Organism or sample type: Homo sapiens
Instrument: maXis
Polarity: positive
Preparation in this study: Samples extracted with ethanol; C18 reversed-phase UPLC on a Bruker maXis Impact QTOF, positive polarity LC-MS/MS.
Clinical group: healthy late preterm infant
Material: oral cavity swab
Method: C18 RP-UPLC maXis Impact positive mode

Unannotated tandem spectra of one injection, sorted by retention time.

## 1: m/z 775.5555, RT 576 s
ms2 = {99.081: 21, 115.077: 30, 117.092: 100, 157.105: 22, 157.124: 31, 175.135: 80, 186.127: 40, 233.177: 40, 313.200: 19, 331.212: 21, 389.252: 48, 447.296: 68, 448.301: 21, 505.339: 57, 563.380: 57, 621.422: 39, 679.464: 35, 737.506: 31}

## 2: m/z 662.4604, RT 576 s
ms2 = {99.083: 2, 115.078: 3, 157.124: 10, 206.142: 2, 215.166: 2, 371.242: 2, 429.284: 2, 640.423: 2, 660.455: 2, 660.955: 3, 662.461: 100}

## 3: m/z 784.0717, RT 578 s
ms2 = {115.077: 34, 117.093: 85, 157.106: 42, 157.122: 31, 175.135: 100, 184.075: 56, 186.126: 54, 233.177: 38, 331.216: 27, 389.255: 72, 447.297: 98, 505.339: 84, 563.380: 74, 564.385: 28, 621.424: 75, 679.466: 57, 680.471: 29, 737.508: 50}

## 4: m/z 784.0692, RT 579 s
ms2 = {99.082: 33, 115.076: 32, 117.092: 80, 157.105: 47, 157.124: 44, 175.135: 79, 184.076: 52, 186.126: 63, 233.177: 51, 331.214: 29, 389.255: 83, 447.297: 100, 505.338: 85, 563.382: 87, 564.383: 29, 621.423: 75, 679.466: 64, 737.511: 46}

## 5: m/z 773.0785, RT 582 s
ms2 = {99.081: 9, 115.077: 27, 117.092: 25, 157.107: 10, 157.124: 13, 175.135: 23, 233.178: 16, 331.212: 9, 387.239: 9, 389.255: 18, 445.282: 14, 447.298: 22, 505.338: 24, 563.383: 16, 621.425: 16, 679.465: 14, 737.508: 9, 771.525: 100}

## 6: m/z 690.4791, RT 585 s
ms2 = {81.031: 1, 99.081: 2, 115.077: 1, 117.093: 1, 157.124: 5, 158.128: 1, 177.119: 1, 215.167: 1, 295.194: 1, 337.106: 1, 353.226: 1, 371.243: 1, 411.270: 1, 429.281: 1, 487.320: 1, 669.469: 1, 669.956: 1, 690.479: 100}

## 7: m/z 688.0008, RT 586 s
ms2 = {81.033: 8, 99.082: 31, 115.076: 8, 117.092: 10, 157.124: 100, 158.128: 9, 177.120: 18, 206.141: 9, 215.166: 21, 235.167: 8, 273.210: 9, 337.109: 14, 371.243: 10, 429.290: 9, 487.323: 10, 669.462: 13, 684.477: 18, 684.972: 12}

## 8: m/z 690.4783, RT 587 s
ms2 = {81.033: 1, 99.082: 2, 115.076: 1, 157.124: 5, 158.126: 1, 177.121: 1, 206.143: 1, 215.166: 1, 337.107: 1, 353.237: 1, 371.247: 1, 429.285: 1, 487.332: 1, 527.374: 1, 669.461: 1, 690.478: 100}

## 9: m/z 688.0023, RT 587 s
ms2 = {81.035: 8, 99.082: 23, 115.076: 19, 117.093: 14, 157.124: 100, 158.127: 13, 175.134: 7, 177.118: 8, 215.166: 28, 216.172: 7, 337.109: 7, 353.233: 10, 371.245: 11, 429.285: 18, 487.331: 9, 643.455: 7, 669.466: 12, 684.479: 8}

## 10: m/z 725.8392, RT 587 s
ms2 = {117.091: 6, 157.124: 3, 175.134: 5, 186.127: 4, 380.251: 5, 389.254: 5, 409.273: 5, 438.296: 6, 447.295: 6, 467.312: 5, 496.336: 6, 505.340: 4, 525.354: 4, 554.378: 4, 563.383: 4, 621.421: 4, 679.460: 4, 725.838: 100}

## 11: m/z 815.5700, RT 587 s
ms2 = {117.091: 4, 157.106: 3, 175.135: 4, 186.125: 3, 215.148: 2, 233.177: 3, 244.168: 2, 389.255: 2, 447.294: 5, 505.340: 5, 506.343: 1, 563.384: 5, 564.389: 2, 621.421: 4, 679.469: 4, 737.506: 3, 795.556: 2, 815.569: 100}

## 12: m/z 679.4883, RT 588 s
ms2 = {99.082: 11, 115.077: 5, 157.124: 35, 215.167: 4, 337.108: 47, 338.113: 12, 365.139: 100, 366.142: 19, 371.245: 4, 429.285: 4}

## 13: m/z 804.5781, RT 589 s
ms2 = {99.082: 23, 115.077: 39, 117.092: 100, 157.107: 33, 157.122: 31, 175.134: 71, 186.126: 35, 233.177: 39, 331.213: 20, 389.254: 45, 447.297: 65, 448.300: 21, 505.341: 62, 563.381: 46, 621.423: 43, 679.466: 38, 737.510: 37, 795.554: 23}

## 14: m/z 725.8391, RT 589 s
ms2 = {117.092: 5, 175.134: 6, 186.128: 3, 380.251: 6, 389.254: 6, 409.272: 6, 438.292: 7, 447.295: 5, 467.315: 6, 467.817: 4, 496.336: 5, 505.338: 6, 525.359: 4, 525.862: 3, 563.384: 5, 621.422: 4, 679.467: 5, 725.840: 100}

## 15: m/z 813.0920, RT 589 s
ms2 = {117.093: 91, 157.104: 56, 157.124: 39, 175.134: 90, 186.125: 66, 215.146: 31, 233.178: 64, 389.255: 88, 447.296: 100, 448.301: 31, 505.338: 87, 506.338: 35, 563.381: 87, 621.423: 77, 679.467: 94, 680.467: 35, 737.514: 56, 795.546: 45}

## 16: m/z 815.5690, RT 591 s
ms2 = {99.082: 1, 115.077: 1, 117.092: 4, 157.106: 2, 157.122: 1, 175.135: 3, 186.126: 2, 215.147: 1, 233.177: 2, 389.256: 3, 447.297: 5, 505.338: 4, 563.380: 4, 621.423: 5, 679.465: 4, 737.508: 3, 795.547: 2, 815.569: 100}

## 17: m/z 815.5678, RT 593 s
ms2 = {115.077: 2, 117.092: 3, 157.105: 2, 157.122: 2, 175.134: 3, 186.127: 2, 233.177: 2, 313.202: 1, 389.254: 4, 447.297: 5, 505.339: 5, 563.382: 4, 621.422: 5, 622.426: 2, 679.463: 4, 737.507: 2, 795.549: 2, 815.568: 100}

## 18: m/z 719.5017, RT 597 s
ms2 = {115.077: 5, 117.092: 9, 157.107: 4, 157.124: 9, 175.135: 5, 380.249: 6, 389.256: 8, 409.271: 7, 438.290: 9, 447.296: 8, 467.312: 6, 496.332: 6, 505.343: 5, 525.359: 5, 554.376: 5, 621.424: 5, 679.466: 4, 719.499: 100}

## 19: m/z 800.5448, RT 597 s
ms2 = {87.045: 5, 99.083: 5, 115.077: 6, 117.092: 6, 157.123: 5, 175.136: 5, 186.126: 5, 233.177: 4, 389.255: 5, 417.248: 3, 447.298: 8, 505.338: 6, 563.380: 7, 621.421: 6, 679.462: 5, 737.507: 4, 795.553: 5, 800.545: 100}

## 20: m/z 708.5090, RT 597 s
ms2 = {99.082: 7, 108.087: 11, 115.076: 9, 117.092: 13, 157.124: 39, 158.126: 5, 175.134: 11, 215.165: 8, 233.175: 4, 365.139: 100, 366.143: 24, 371.246: 6, 429.286: 6, 505.337: 5}

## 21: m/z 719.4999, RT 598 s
ms2 = {99.081: 3, 115.077: 2, 117.092: 5, 157.124: 10, 175.134: 2, 233.178: 2, 380.249: 3, 389.253: 3, 409.272: 3, 438.293: 3, 447.295: 3, 467.312: 4, 496.339: 2, 505.339: 3, 525.354: 2, 621.427: 3, 679.463: 3, 719.499: 100}

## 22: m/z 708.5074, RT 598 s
ms2 = {99.081: 14, 108.087: 10, 115.076: 8, 117.093: 16, 157.124: 55, 158.127: 7, 166.130: 4, 175.135: 10, 177.123: 5, 215.166: 10, 233.178: 6, 365.139: 100, 366.142: 21, 367.142: 4, 371.243: 8, 429.287: 8, 679.469: 4}

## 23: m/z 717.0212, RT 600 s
ms2 = {99.082: 32, 115.077: 21, 117.092: 30, 157.123: 100, 175.133: 16, 186.126: 12, 206.142: 19, 215.165: 25, 380.248: 16, 389.256: 14, 409.274: 20, 429.285: 11, 438.294: 22, 447.296: 17, 467.312: 15, 496.333: 16, 505.340: 12, 621.419: 11}

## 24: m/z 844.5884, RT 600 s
ms2 = {99.082: 2, 117.092: 6, 157.106: 2, 157.122: 2, 175.134: 5, 186.125: 4, 215.146: 2, 233.177: 3, 389.256: 3, 447.297: 4, 505.337: 4, 563.380: 5, 621.421: 5, 622.426: 2, 679.464: 4, 737.507: 4, 795.546: 2, 844.590: 100}

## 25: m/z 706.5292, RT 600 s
ms2 = {81.031: 4, 99.082: 20, 108.087: 4, 115.076: 16, 117.092: 18, 157.124: 62, 158.127: 5, 175.134: 11, 215.167: 12, 233.177: 11, 273.208: 5, 365.139: 100, 366.142: 20, 371.242: 7, 429.286: 8, 487.333: 5, 527.360: 4}

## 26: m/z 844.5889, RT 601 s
ms2 = {99.082: 2, 117.092: 4, 157.106: 2, 175.134: 5, 186.127: 4, 233.177: 2, 313.202: 2, 331.213: 2, 389.255: 4, 447.296: 5, 505.337: 4, 563.380: 5, 621.422: 5, 679.464: 4, 680.468: 2, 737.506: 4, 795.551: 3, 844.590: 100}

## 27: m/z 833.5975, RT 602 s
ms2 = {99.081: 36, 115.076: 46, 117.092: 100, 157.106: 38, 157.122: 32, 175.134: 85, 186.126: 36, 233.177: 51, 331.212: 23, 389.255: 61, 447.296: 59, 505.338: 59, 563.382: 60, 621.421: 49, 679.464: 54, 680.473: 25, 737.511: 40, 795.552: 29}

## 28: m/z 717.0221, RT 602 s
ms2 = {81.033: 19, 99.082: 28, 115.076: 15, 117.092: 25, 157.123: 100, 175.133: 28, 215.165: 16, 233.179: 15, 371.248: 16, 380.248: 18, 389.254: 17, 409.274: 28, 429.286: 18, 438.291: 41, 447.298: 33, 467.313: 24, 505.335: 19, 563.382: 20}

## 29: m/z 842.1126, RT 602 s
ms2 = {117.092: 96, 157.104: 35, 157.124: 55, 175.134: 78, 186.126: 66, 215.148: 31, 233.177: 59, 389.254: 71, 447.297: 100, 505.340: 83, 506.342: 32, 563.381: 91, 621.423: 83, 622.428: 30, 679.466: 75, 680.464: 29, 737.507: 61, 795.552: 42}

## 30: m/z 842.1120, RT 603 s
ms2 = {115.076: 40, 117.092: 88, 157.106: 36, 157.123: 37, 175.135: 78, 186.126: 64, 215.147: 35, 233.176: 53, 389.254: 66, 447.295: 98, 505.338: 100, 563.380: 98, 621.423: 92, 679.467: 78, 680.466: 35, 737.508: 66, 738.509: 35, 795.552: 52}

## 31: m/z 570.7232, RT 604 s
ms2 = {174.072: 11, 175.073: 4, 203.095: 6, 204.091: 4, 207.015: 4, 209.031: 6, 232.117: 10, 247.048: 4, 249.065: 10, 290.160: 5, 307.111: 3, 337.111: 4, 365.146: 5, 423.187: 4, 447.296: 8, 481.230: 3, 505.338: 5, 570.721: 100}

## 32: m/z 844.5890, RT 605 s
ms2 = {117.092: 4, 157.105: 2, 157.123: 2, 175.135: 3, 186.125: 3, 233.176: 2, 389.254: 4, 447.295: 6, 505.338: 5, 563.381: 5, 621.424: 5, 679.467: 5, 680.469: 2, 737.506: 4, 738.512: 2, 795.550: 3, 796.551: 2, 844.589: 100}

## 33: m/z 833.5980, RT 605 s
ms2 = {99.082: 35, 115.077: 50, 117.092: 100, 157.106: 37, 157.123: 45, 175.135: 87, 186.126: 34, 233.177: 57, 389.254: 72, 447.297: 78, 505.338: 73, 563.381: 66, 621.422: 66, 679.464: 56, 737.507: 52, 795.552: 33, 830.069: 50, 830.569: 37}

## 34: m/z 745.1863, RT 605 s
ms2 = {117.091: 5, 175.134: 6, 380.246: 6, 389.252: 4, 409.269: 7, 438.294: 8, 438.794: 5, 447.297: 9, 467.315: 8, 467.814: 7, 496.332: 8, 505.341: 5, 525.353: 6, 563.381: 4, 621.424: 5, 679.467: 5, 737.510: 7, 745.186: 100}

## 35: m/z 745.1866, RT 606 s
ms2 = {117.092: 5, 175.135: 6, 380.249: 5, 389.252: 5, 409.272: 6, 438.293: 7, 438.794: 5, 447.297: 6, 467.312: 8, 496.334: 7, 505.337: 6, 525.355: 5, 554.377: 4, 563.381: 5, 621.423: 4, 679.465: 6, 737.508: 6, 745.185: 100}

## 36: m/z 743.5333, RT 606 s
ms2 = {117.092: 67, 157.123: 57, 175.134: 55, 186.127: 53, 389.252: 57, 409.271: 87, 409.770: 51, 438.292: 84, 438.795: 52, 447.295: 81, 467.313: 98, 496.333: 74, 505.339: 61, 525.356: 69, 563.382: 56, 621.422: 64, 679.465: 62, 737.510: 100}

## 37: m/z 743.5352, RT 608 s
ms2 = {117.092: 87, 157.123: 100, 175.135: 68, 380.250: 69, 389.255: 57, 409.271: 81, 438.290: 90, 447.295: 87, 467.315: 88, 467.814: 56, 496.334: 68, 505.343: 73, 525.356: 71, 554.382: 58, 563.381: 71, 621.417: 62, 679.465: 86, 737.500: 57}

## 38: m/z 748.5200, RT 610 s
ms2 = {157.123: 8, 744.850: 60, 745.186: 100, 745.520: 87, 745.853: 42, 746.186: 17, 746.523: 6, 748.519: 97}

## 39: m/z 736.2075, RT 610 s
ms2 = {99.082: 36, 115.076: 32, 117.092: 57, 157.123: 100, 175.135: 43, 233.175: 34, 380.248: 33, 389.252: 32, 409.271: 46, 438.291: 41, 438.789: 29, 447.298: 42, 467.313: 39, 496.331: 36, 505.337: 31, 525.354: 30, 563.382: 29, 679.462: 29}

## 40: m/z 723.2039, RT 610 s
ms2 = {79.066: 11, 87.044: 26, 99.082: 33, 101.096: 9, 108.087: 32, 115.076: 51, 117.091: 100, 118.097: 12, 137.106: 10, 157.124: 47, 173.117: 11, 175.135: 94, 233.176: 24, 291.220: 10, 447.297: 10, 679.458: 9, 720.504: 13, 721.494: 10}

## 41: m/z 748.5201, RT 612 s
ms2 = {157.125: 8, 744.851: 50, 745.186: 78, 745.519: 63, 745.855: 34, 746.188: 14, 746.521: 5, 748.520: 100}

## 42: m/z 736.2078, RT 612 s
ms2 = {99.081: 36, 117.092: 48, 157.124: 100, 175.135: 36, 186.124: 28, 233.177: 24, 313.201: 24, 380.249: 29, 389.256: 23, 409.268: 32, 438.291: 40, 438.794: 27, 447.294: 38, 467.314: 48, 496.333: 46, 505.340: 27, 525.354: 30, 679.464: 24}

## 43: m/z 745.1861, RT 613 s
ms2 = {117.092: 6, 157.123: 10, 175.134: 5, 380.251: 6, 389.253: 5, 409.270: 6, 438.291: 8, 447.297: 6, 467.313: 8, 467.815: 4, 496.334: 7, 505.340: 4, 525.356: 8, 554.378: 5, 621.423: 5, 679.464: 6, 737.506: 7, 745.187: 100}

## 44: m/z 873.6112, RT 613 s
ms2 = {117.092: 6, 157.104: 3, 157.124: 2, 175.135: 5, 186.126: 4, 233.176: 3, 244.169: 2, 389.253: 4, 447.297: 6, 505.340: 5, 563.381: 5, 564.384: 2, 621.423: 6, 622.430: 2, 679.466: 4, 737.509: 4, 795.549: 3, 873.609: 100}

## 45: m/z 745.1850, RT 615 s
ms2 = {99.082: 4, 117.092: 6, 157.123: 7, 175.134: 5, 380.247: 5, 409.271: 6, 438.293: 8, 447.297: 7, 467.311: 8, 496.334: 7, 496.834: 5, 505.336: 5, 525.356: 6, 563.381: 5, 621.422: 6, 679.465: 5, 737.505: 5, 745.186: 100}

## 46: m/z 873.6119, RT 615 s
ms2 = {117.092: 4, 157.105: 3, 157.125: 3, 175.134: 4, 186.125: 4, 215.147: 2, 233.177: 3, 389.254: 4, 447.296: 5, 505.339: 6, 563.382: 7, 621.423: 6, 679.464: 5, 737.512: 5, 738.511: 3, 795.549: 4, 853.589: 2, 873.610: 100}

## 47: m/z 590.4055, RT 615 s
ms2 = {117.091: 2, 174.075: 5, 175.072: 3, 203.095: 3, 204.092: 2, 209.033: 2, 232.116: 3, 233.113: 3, 249.066: 3, 261.136: 3, 313.198: 3, 331.212: 3, 365.148: 3, 389.256: 3, 447.298: 4, 505.337: 3, 563.381: 5, 590.405: 100}

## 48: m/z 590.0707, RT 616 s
ms2 = {155.081: 2, 174.073: 6, 175.072: 2, 203.093: 4, 232.113: 3, 233.115: 2, 247.050: 2, 249.064: 5, 307.106: 3, 331.212: 2, 365.148: 3, 380.251: 2, 389.256: 4, 447.297: 5, 505.336: 3, 539.271: 2, 563.378: 3, 590.070: 100}

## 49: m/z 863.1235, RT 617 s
ms2 = {99.081: 29, 115.076: 48, 117.092: 100, 157.106: 33, 157.124: 43, 175.135: 82, 186.126: 36, 233.178: 47, 389.254: 47, 447.296: 49, 505.338: 62, 563.381: 52, 621.422: 58, 679.467: 48, 737.510: 46, 795.551: 34, 853.593: 27, 859.590: 43}

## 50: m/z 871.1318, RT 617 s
ms2 = {99.082: 36, 115.076: 33, 117.092: 88, 157.106: 50, 157.122: 41, 175.134: 93, 186.126: 68, 233.176: 59, 389.253: 62, 447.297: 90, 505.339: 91, 563.380: 100, 621.425: 88, 679.468: 93, 737.510: 71, 738.508: 36, 795.549: 52, 853.595: 45}

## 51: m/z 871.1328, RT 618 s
ms2 = {99.081: 41, 117.093: 100, 157.104: 41, 157.123: 55, 175.134: 88, 186.127: 56, 215.148: 41, 233.177: 72, 389.253: 63, 447.296: 82, 505.339: 93, 563.379: 90, 621.421: 90, 679.465: 76, 680.464: 38, 737.506: 77, 795.550: 54, 853.591: 44}

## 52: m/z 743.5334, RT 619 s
ms2 = {117.092: 86, 175.134: 58, 186.126: 49, 351.227: 51, 380.248: 51, 389.255: 53, 409.271: 88, 438.292: 100, 447.296: 87, 467.313: 82, 496.334: 94, 505.337: 79, 525.356: 78, 554.374: 56, 563.381: 74, 621.420: 60, 679.463: 71, 737.508: 85}

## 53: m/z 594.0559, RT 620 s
ms2 = {174.073: 20, 203.094: 18, 207.017: 8, 209.033: 9, 232.116: 8, 247.052: 15, 249.063: 21, 261.136: 8, 305.091: 9, 307.107: 11, 365.149: 20, 505.340: 12, 539.277: 8, 563.382: 17, 590.403: 32, 590.739: 100, 591.075: 72, 591.413: 13}

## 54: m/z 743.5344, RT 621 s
ms2 = {117.092: 85, 175.134: 57, 380.250: 57, 389.253: 58, 409.272: 66, 438.292: 90, 447.294: 66, 467.312: 100, 467.817: 48, 496.334: 76, 496.833: 43, 505.340: 64, 525.356: 55, 554.375: 46, 563.378: 59, 621.422: 56, 679.466: 69, 737.507: 74}

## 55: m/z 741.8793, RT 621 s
ms2 = {117.092: 70, 380.248: 60, 389.252: 51, 409.272: 89, 409.773: 52, 438.290: 100, 438.792: 53, 447.296: 70, 467.312: 99, 467.814: 56, 496.333: 89, 505.339: 63, 525.353: 65, 554.377: 52, 563.379: 53, 621.421: 54, 679.465: 53, 737.506: 71}

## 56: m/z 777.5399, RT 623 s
ms2 = {99.082: 4, 115.076: 2, 117.092: 2, 157.123: 13, 158.127: 2, 175.134: 1, 177.119: 2, 206.141: 4, 215.167: 2, 233.177: 1, 235.160: 1, 264.183: 1, 353.228: 1, 429.289: 2, 545.375: 1, 775.192: 1, 775.547: 1, 777.540: 100}

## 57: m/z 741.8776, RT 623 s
ms2 = {117.092: 79, 175.134: 55, 380.249: 63, 389.253: 74, 409.270: 90, 438.293: 100, 447.295: 58, 467.314: 72, 467.815: 62, 496.333: 84, 496.836: 48, 505.338: 58, 525.356: 68, 554.376: 56, 563.380: 59, 621.422: 57, 679.466: 67, 737.508: 53}

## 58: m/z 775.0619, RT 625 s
ms2 = {99.082: 26, 115.076: 13, 117.092: 13, 157.123: 100, 158.128: 8, 175.135: 13, 177.122: 13, 206.143: 12, 215.166: 21, 233.174: 10, 235.164: 12, 429.278: 8, 430.302: 6, 719.509: 6, 737.508: 8, 744.858: 11, 745.519: 5, 756.513: 6}

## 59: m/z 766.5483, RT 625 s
ms2 = {99.081: 17, 115.075: 10, 117.090: 14, 157.123: 100, 158.128: 8, 175.135: 9, 206.141: 10, 215.163: 14, 233.175: 10, 262.137: 10, 371.245: 10, 429.282: 8, 745.186: 18, 763.528: 23, 763.863: 21, 764.192: 30, 764.532: 27, 764.870: 19}

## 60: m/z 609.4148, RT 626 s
ms2 = {117.092: 2, 155.077: 3, 174.073: 4, 203.092: 3, 232.116: 3, 247.052: 3, 249.063: 3, 261.138: 3, 313.200: 2, 365.151: 2, 389.253: 6, 429.285: 2, 438.289: 3, 447.294: 7, 467.318: 2, 505.338: 7, 563.380: 5, 609.417: 100}
